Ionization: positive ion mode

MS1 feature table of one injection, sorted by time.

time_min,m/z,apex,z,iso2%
5.39,391.284,1.4e1,-,-
5.39,161.965,5.8e0,-,-
5.41,301.854,1.4e1,-,-
5.41,499.173,1.1e1,-,-
5.42,178.988,2.6e1,-,-
5.42,313.911,1.1e1,-,-
5.42,223.989,7.1e0,-,-
5.42,133.932,6.4e0,-,-
5.44,116.968,2.1e1,-,-
5.44,155.971,1.2e1,-,-
5.46,147.941,2.3e1,-,-
5.46,155.001,1.7e1,-,-
5.46,517.174,1.5e1,-,-
5.48,158.000,2.3e1,-,-
5.48,223.062,1.2e1,-,-
5.48,257.854,1.1e1,-,-
5.48,161.969,1.0e1,-,-
5.48,241.882,1.0e1,-,-
5.48,179.990,7.1e0,-,-
5.48,100.365,6.1e0,-,-
5.48,268.896,6.1e0,-,-
5.49,193.046,2.7e1,-,-
5.49,177.054,2.4e1,-,-
5.49,355.118,2.0e1,-,-
5.49,109.969,1.8e1,-,-
5.49,124.955,1.6e1,-,-
5.49,183.922,1.0e1,-,-
5.49,186.920,7.9e0,-,-
5.51,297.081,2.2e1,-,-
5.51,156.987,2.1e1,-,-
5.53,114.971,2.0e1,-,-
5.53,108.515,1.4e1,-,-
5.53,179.070,1.3e1,-,-
5.53,110.979,1.0e1,-,-
5.54,112.516,5.1e0,-,-
5.56,185.986,1.9e1,-,-
5.56,243.885,1.6e1,-,-
5.58,153.959,2.2e1,-,-
5.58,128.033,1.0e1,-,-
5.61,159.964,1.9e1,-,-
5.61,181.923,1.3e1,-,-
5.63,130.967,3.2e1,-,-
5.63,112.015,2.9e1,-,-
5.63,102.506,1.9e1,-,-
5.63,325.105,1.2e1,-,-
5.66,185.926,2.6e1,-,-
5.66,103.962,1.1e1,-,-
5.66,101.098,1.1e1,-,-
5.66,287.851,5.1e0,-,-
5.68,187.925,2.7e1,-,-
5.68,155.003,1.3e1,-,-
5.68,153.132,6.1e0,-,-
5.70,144.966,1.5e1,-,-
5.71,178.989,3.1e1,-,-
5.75,145.050,1.1e1,-,-
5.76,100.958,2.8e1,-,-
5.76,112.957,2.3e1,-,-
5.76,175.116,2.3e1,-,-
5.76,158.006,2.0e1,-,-
5.76,111.973,8.1e0,-,-
5.78,181.928,1.9e1,-,-
5.78,149.935,1.5e1,-,-
5.78,234.092,1.4e1,-,-
5.78,144.960,1.1e1,-,-
5.80,116.967,2.1e1,-,-
5.82,267.895,1.5e1,-,-
5.82,110.974,1.4e1,-,-
5.82,118.966,1.0e1,-,-
5.83,179.993,7.1e0,-,-
5.85,185.990,2.1e1,-,-
5.85,381.830,7.1e0,-,-
5.87,160.080,1.3e1,-,-
5.87,404.748,6.1e0,-,-
5.88,188.968,1.1e1,-,-
5.90,159.964,1.4e1,-,-
5.90,236.936,1.2e1,-,-
5.90,383.837,1.0e1,-,-
5.90,183.968,7.1e0,-,-
5.90,262.881,7.1e0,-,-
5.92,298.857,1.3e1,-,-
5.93,128.952,3.0e1,-,-
5.93,182.965,2.8e1,-,-
5.93,156.979,2.0e1,-,-
5.93,313.906,1.3e1,-,-
5.93,177.051,6.1e0,-,-
5.95,124.957,2.1e1,-,-
5.95,126.969,1.4e1,-,-
5.95,236.174,1.3e1,-,-
5.95,155.970,8.1e0,-,-
5.97,185.986,2.3e1,-,-
5.97,142.958,2.1e1,-,-
5.99,142.987,2.6e1,-,-
5.99,158.002,2.0e1,-,-
5.99,102.007,1.1e1,-,-
5.99,153.125,8.1e0,-,-
6.00,181.924,1.5e1,-,-
6.05,429.069,3.0e1,-,-
6.05,516.062,2.2e1,-,-
6.05,525.141,1.9e1,-,-
6.07,552.031,2.5e1,-,-
6.07,318.946,2.4e1,-,-
6.09,135.970,3.0e1,-,-
6.09,111.519,2.3e1,-,-
6.10,181.925,1.8e1,-,-
6.12,184.923,2.0e1,-,-
6.12,149.928,9.1e0,-,-
6.14,183.925,1.1e1,-,-
6.16,272.053,2.3e1,-,-
6.16,281.051,1.7e1,-,-
6.16,126.966,1.6e1,-,-
6.17,321.079,1.5e1,-,-
6.17,332.076,1.4e1,-,-
6.17,244.890,1.1e1,-,-
6.17,252.863,7.1e0,-,-
6.19,301.853,1.9e1,-,-
6.19,110.976,1.7e1,-,-
6.19,153.125,1.5e1,-,-
6.19,159.970,1.3e1,-,-
6.19,274.864,7.1e0,-,-
6.19,110.955,5.7e0,-,-
6.21,182.961,2.8e1,-,-
6.21,601.185,1.3e1,-,-
6.21,102.954,1.1e1,-,-
6.21,118.960,1.0e1,-,-
6.21,103.964,8.1e0,-,-
6.22,893.196,1.8e1,-,-
6.22,328.865,7.1e0,-,-
6.24,808.306,3.0e1,1,-
6.24,112.956,2.4e1,-,-
6.24,302.858,2.1e1,-,-
6.24,116.963,1.6e1,-,-
6.24,333.087,1.1e1,-,-
6.24,156.994,7.7e0,-,-
6.24,377.845,7.1e0,-,-
6.26,223.984,1.3e1,-,-
6.27,185.925,2.3e1,-,-
6.27,124.958,1.8e1,-,-
6.27,313.900,1.5e1,-,-
6.27,341.890,7.1e0,-,-
6.27,100.402,7.1e0,-,-
6.29,114.962,2.5e1,-,-
6.29,303.854,1.1e1,-,-
6.31,185.986,3.0e1,-,-
6.31,178.990,2.7e1,-,-
6.33,250.859,1.1e1,-,-
6.34,236.938,1.5e1,-,-
6.38,171.149,9.1e0,-,-
6.39,108.516,1.7e1,-,-
6.39,126.968,1.5e1,-,-
6.39,300.864,1.5e1,-,-
6.39,147.931,1.4e1,-,-
6.39,174.958,9.1e0,-,-
6.39,176.960,8.3e0,-,-
6.41,297.078,1.8e1,-,-
6.41,243.888,1.8e1,-,-
6.41,109.513,8.1e0,-,-
6.41,295.890,8.1e0,-,-
6.45,165.983,6.1e0,-,-
6.46,159.963,2.5e1,-,-
6.46,385.845,6.1e0,-,-
6.48,189.927,1.5e1,-,-
6.48,146.954,9.1e0,-,-
6.50,184.925,2.4e1,-,-
6.50,153.125,1.5e1,-,-
6.50,101.034,8.6e0,-,-
6.50,195.996,7.1e0,-,-
6.50,195.909,5.1e0,-,-
6.51,391.280,1.4e1,-,-
6.51,223.988,1.3e1,-,-
6.51,102.093,7.1e0,-,-
6.53,295.883,1.4e1,-,-
6.55,109.970,2.4e1,-,-
6.55,178.992,2.2e1,-,-
6.55,300.855,1.2e1,-,-
6.56,135.969,2.9e1,-,-
6.56,293.884,1.1e1,-,-
6.56,282.052,6.1e0,-,-
6.58,100.957,2.9e1,-,-
6.58,158.003,2.0e1,-,-
6.58,154.999,1.8e1,-,-
6.58,128.032,1.0e1,-,-
6.60,109.966,1.7e1,-,-
6.60,103.962,1.3e1,-,-
6.60,236.946,9.4e0,-,-
6.62,124.959,1.8e1,-,-
6.62,112.516,1.3e1,-,-
6.62,410.782,7.1e0,-,-
6.63,182.963,2.7e1,-,-
6.63,313.900,1.2e1,-,-
6.63,211.429,9.1e0,-,-
6.65,187.928,2.9e1,-,-
6.68,118.961,1.3e1,-,-
6.68,245.879,1.3e1,-,-
6.70,114.966,2.3e1,-,-
6.70,116.960,1.9e1,-,-
6.70,100.198,7.1e0,-,-
6.72,243.886,2.1e1,-,-
6.72,258.886,1.4e1,-,-
6.73,142.995,2.5e1,-,-
6.73,313.905,1.2e1,-,-
